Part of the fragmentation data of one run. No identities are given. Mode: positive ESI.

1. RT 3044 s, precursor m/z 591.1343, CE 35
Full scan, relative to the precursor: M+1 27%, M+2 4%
peak_mz,int
177.033,100
181.017,48
330.867,2
392.961,3
397.207,4
422.979,3
436.408,9
451.736,2
467.265,2
506.106,4
510.266,4
547.046,2
550.900,3
571.044,4
572.317,4
573.284,6

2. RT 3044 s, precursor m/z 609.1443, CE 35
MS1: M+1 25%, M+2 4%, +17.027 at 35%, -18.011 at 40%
peak_mz,int
260.280,31
268.170,9
329.322,11
331.283,9
354.970,22
411.151,21
434.372,12
437.171,31
455.074,19
471.964,11
501.987,32
530.980,10
544.732,21
547.319,13
555.972,17
557.516,36
560.255,12
564.455,13
573.322,19
574.195,46
578.708,26
580.358,18
581.557,15
587.472,9
591.356,100
592.277,62
593.563,23
600.395,35

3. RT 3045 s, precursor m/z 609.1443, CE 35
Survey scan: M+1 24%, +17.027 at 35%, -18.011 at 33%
peak_mz,int
182.121,6
336.923,5
340.863,5
361.227,8
410.904,6
415.071,5
423.236,5
432.152,7
436.313,7
438.419,5
463.357,7
467.695,6
470.196,5
479.386,14
496.310,7
505.583,11
506.472,6
523.345,8
527.732,5
547.290,6
549.237,5
551.461,7
561.428,16
565.411,9
568.414,7
590.136,8
591.104,100
592.767,10

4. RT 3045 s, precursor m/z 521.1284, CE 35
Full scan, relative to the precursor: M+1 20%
peak_mz,int
195.042,2
195.953,3
273.052,22
274.170,30
297.086,4
298.212,10
315.139,12
316.128,20
339.097,6
340.115,8
365.120,2
381.180,5
382.227,21
383.149,4
384.194,5
467.669,2
468.358,4
484.912,3
486.200,45
503.162,17
504.081,100

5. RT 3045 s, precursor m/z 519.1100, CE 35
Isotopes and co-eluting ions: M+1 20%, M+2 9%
peak_mz,int
271.097,100
433.111,9

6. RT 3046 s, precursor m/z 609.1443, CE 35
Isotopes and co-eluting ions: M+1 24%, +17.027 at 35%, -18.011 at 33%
peak_mz,int
289.877,46
310.335,27
322.839,23
355.239,43
356.751,20
362.008,52
397.885,30
410.275,18
423.430,43
488.114,26
508.855,52
521.232,53
531.361,63
535.598,78
536.455,49
537.116,66
544.597,54
567.933,12
571.990,56
574.338,52
579.072,93
580.009,76
581.276,46
587.292,100
588.533,13
591.200,13
592.411,30
593.359,20

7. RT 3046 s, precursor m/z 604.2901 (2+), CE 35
peak_mz,int
275.213,21
346.271,15
409.111,18
428.421,16
441.437,35
442.158,20
450.271,15
465.257,25
475.050,13
489.443,12
522.750,35
543.933,54
545.001,100
558.054,13
569.101,12
584.577,16
586.249,10
631.483,29
641.055,17
679.126,17
707.658,25
724.073,33
802.946,54
812.526,16
819.132,14
836.866,18
856.135,16
910.264,17

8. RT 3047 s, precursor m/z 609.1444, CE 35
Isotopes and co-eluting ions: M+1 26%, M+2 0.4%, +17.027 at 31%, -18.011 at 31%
peak_mz,int
176.972,36
181.158,30
205.952,15
255.169,21
333.115,12
360.287,13
393.007,15
396.750,13
403.438,8
410.832,36
415.157,21
431.271,15
436.330,40
437.045,12
446.399,11
450.191,21
454.229,18
456.240,23
506.408,13
507.322,11
562.890,20
563.731,15
573.161,70
588.875,40
590.142,22
591.056,100
592.023,10
599.999,35

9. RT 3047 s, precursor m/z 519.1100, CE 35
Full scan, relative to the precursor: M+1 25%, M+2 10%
peak_mz,int
271.034,100
433.131,8

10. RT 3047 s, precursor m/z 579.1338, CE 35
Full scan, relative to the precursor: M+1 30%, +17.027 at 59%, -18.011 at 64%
peak_mz,int
195.136,9
273.096,100
295.078,7
296.902,5
315.217,22
331.293,4
339.117,8
380.965,7
391.307,7
398.417,4
399.301,10
435.170,5
440.811,17
449.677,7
456.891,8
475.120,10
476.445,6
498.893,13
503.362,7
505.075,6
517.673,9
519.386,5
525.063,11
536.035,6
537.094,5
543.152,87
560.540,41
561.185,77

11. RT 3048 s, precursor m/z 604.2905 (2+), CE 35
peak_mz,int
235.175,6
307.166,8
316.231,11
338.031,7
371.318,8
412.028,21
452.533,13
474.138,8
490.796,6
508.023,7
513.325,17
518.202,17
531.624,16
544.300,11
545.048,100
548.308,15
555.628,16
558.576,13
569.147,20
586.001,8
587.003,14
679.196,10
706.947,44
730.035,13
760.446,35
829.039,16
900.526,11
974.464,7

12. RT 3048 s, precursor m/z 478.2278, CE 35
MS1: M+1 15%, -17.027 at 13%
peak_mz,int
177.118,11
195.042,100
213.026,5
231.006,13
248.981,20
303.177,4
313.009,2
389.105,2
407.187,7
425.122,17
442.145,9
442.990,59
460.817,12

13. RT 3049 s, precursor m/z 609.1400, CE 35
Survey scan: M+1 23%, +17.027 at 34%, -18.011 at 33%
peak_mz,int
176.832,4
178.084,5
180.812,15
275.260,3
276.274,5
290.032,4
352.728,3
393.158,5
394.853,10
397.434,4
411.086,15
413.371,5
414.494,14
441.199,10
446.279,5
454.146,3
467.535,7
488.081,4
492.986,11
496.416,4
528.956,12
534.441,4
535.347,6
543.096,7
549.256,5
572.138,9
572.892,5
591.229,100

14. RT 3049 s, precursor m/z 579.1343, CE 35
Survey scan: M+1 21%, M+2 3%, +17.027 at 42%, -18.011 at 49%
peak_mz,int
177.163,6
194.998,12
212.142,9
273.121,82
283.096,6
299.103,9
315.153,36
339.228,10
367.162,15
371.180,15
397.341,9
414.108,8
417.316,40
435.232,10
436.361,14
464.227,8
492.068,7
509.519,7
517.257,12
525.092,11
536.146,21
539.642,9
542.056,7
543.089,100
560.349,26
561.114,98
562.389,17
563.718,25

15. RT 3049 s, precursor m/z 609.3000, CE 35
peak_mz,int
177.106,22
178.088,10
180.961,6
353.307,3
354.653,4
393.248,19
414.314,5
415.123,7
436.269,33
454.305,6
511.040,13
548.964,7
576.908,8
591.043,100

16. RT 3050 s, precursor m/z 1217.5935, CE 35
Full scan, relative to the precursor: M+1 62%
peak_mz,int
505.317,9
1196.271,100

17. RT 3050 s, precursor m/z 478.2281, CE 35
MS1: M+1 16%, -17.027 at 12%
peak_mz,int
177.036,6
194.985,100
230.752,8
249.031,14
407.222,7
424.939,10
441.929,9
442.794,34
460.705,19

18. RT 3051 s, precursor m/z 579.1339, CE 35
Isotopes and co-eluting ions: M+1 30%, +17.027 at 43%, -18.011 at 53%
peak_mz,int
271.943,16
273.095,82
299.141,7
315.345,7
331.206,5
381.339,6
394.896,8
403.192,21
410.250,16
411.200,10
433.942,6
440.956,11
473.483,17
475.193,56
489.246,12
492.665,10
499.833,13
537.068,10
543.285,66
560.251,26
561.125,100
562.433,13

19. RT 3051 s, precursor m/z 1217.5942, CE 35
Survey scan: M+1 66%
peak_mz,int
523.568,32
624.577,6
673.229,7
778.463,20
839.700,9
947.202,20
1103.351,10
1142.340,18
1173.656,11
1190.899,60
1192.594,100
1196.001,15

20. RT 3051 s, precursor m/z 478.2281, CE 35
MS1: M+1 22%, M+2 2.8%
peak_mz,int
177.045,3
194.973,100
212.848,3
231.003,9
248.983,19
381.301,3
407.147,2
424.995,12
442.140,16
442.993,49
460.798,15

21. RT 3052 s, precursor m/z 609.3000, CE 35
peak_mz,int
177.093,18
181.100,10
257.272,13
375.106,31
393.221,41
396.314,21
410.853,5
433.122,10
436.146,6
446.278,5
447.410,11
454.493,35
512.340,18
521.784,4
543.366,17
560.469,11
572.513,14
589.930,33
591.180,100

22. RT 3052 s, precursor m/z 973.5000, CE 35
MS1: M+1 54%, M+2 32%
peak_mz,int
373.222,6
455.686,7
467.310,17
569.185,6
580.358,5
722.840,8
775.375,10
793.122,15
795.894,14
797.278,11
812.436,6
871.276,8
907.891,11
911.286,4
926.664,23
933.492,26
936.467,37
939.975,7
941.180,16
941.913,24
948.502,74
954.664,52
955.381,25
957.393,100
958.065,43
958.952,52
961.868,11
963.421,16

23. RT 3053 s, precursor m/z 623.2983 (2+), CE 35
peak_mz,int
181.056,43
207.073,18
245.929,12
295.317,15
311.994,23
336.058,20
396.165,10
408.168,17
458.526,10
465.845,18
470.226,13
482.748,16
501.521,11
519.221,15
524.311,13
535.113,27
552.897,18
563.890,15
587.284,28
605.061,100
642.204,28
653.203,50
745.975,10
842.503,17
849.427,12
889.510,18
1029.501,11
1067.612,18

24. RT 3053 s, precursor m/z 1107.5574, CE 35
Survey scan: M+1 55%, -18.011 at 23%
peak_mz,int
467.858,6
579.475,27
735.298,44
909.295,20
978.131,20
1006.464,54
1009.679,25
1036.900,76
1039.643,53
1045.401,76
1054.096,100

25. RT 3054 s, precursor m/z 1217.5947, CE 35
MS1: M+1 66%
peak_mz,int
718.399,23
1044.566,100
1124.929,65

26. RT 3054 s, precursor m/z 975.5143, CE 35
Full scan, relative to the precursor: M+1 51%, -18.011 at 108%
peak_mz,int
399.397,8
411.061,25
429.283,19
523.398,9
589.206,19
590.392,17
615.016,43
615.683,38
622.707,33
623.390,15
633.542,46
693.351,16
695.436,8
700.066,32
749.445,39
775.553,34
813.292,63
814.466,11
843.081,11
851.279,56
855.491,19
887.203,19
928.608,76
933.618,60
947.021,62
949.722,100
957.372,37
961.233,51

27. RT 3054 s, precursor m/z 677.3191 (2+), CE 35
peak_mz,int
268.997,23
314.790,66
420.056,16
503.519,30
608.718,68
635.961,16
645.321,86
657.091,75
660.235,11
693.998,100
913.593,30
949.746,71
1239.261,29
1258.860,39

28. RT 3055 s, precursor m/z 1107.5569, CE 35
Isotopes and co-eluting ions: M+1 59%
peak_mz,int
470.178,24
527.035,42
657.144,21
668.260,18
737.322,37
859.564,100
901.302,15
924.187,50
939.636,70
942.555,41
943.803,20
1024.785,10
1033.265,28
1062.139,94

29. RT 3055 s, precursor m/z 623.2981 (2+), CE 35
peak_mz,int
232.832,17
254.745,34
275.188,29
284.954,30
338.995,12
356.236,29
365.257,20
381.228,57
383.135,17
429.244,32
430.445,47
438.487,30
459.977,45
466.346,51
504.542,37
582.211,54
587.158,24
590.597,100
591.237,60
605.052,50
645.797,14
760.340,69
761.481,37
817.325,21
1144.882,45

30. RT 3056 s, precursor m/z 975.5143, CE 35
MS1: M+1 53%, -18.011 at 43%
peak_mz,int
354.357,6
421.394,8
439.503,21
457.324,100
516.368,9
523.617,15
571.319,6
579.548,14
615.331,89
629.812,10
633.252,94
651.065,9
688.392,32
704.994,21
733.719,8
763.030,19
771.743,19
821.508,17
836.461,28
844.462,32
912.137,6
915.335,23
924.191,21
928.717,26
931.554,10
941.628,52
942.570,77
962.656,60

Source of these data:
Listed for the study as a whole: food metagenome, blank sample
Mass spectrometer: LTQ-FT (Thermo Fisher Scientific)
Sample: organism: food metagenome; food: Tofu
Dataset: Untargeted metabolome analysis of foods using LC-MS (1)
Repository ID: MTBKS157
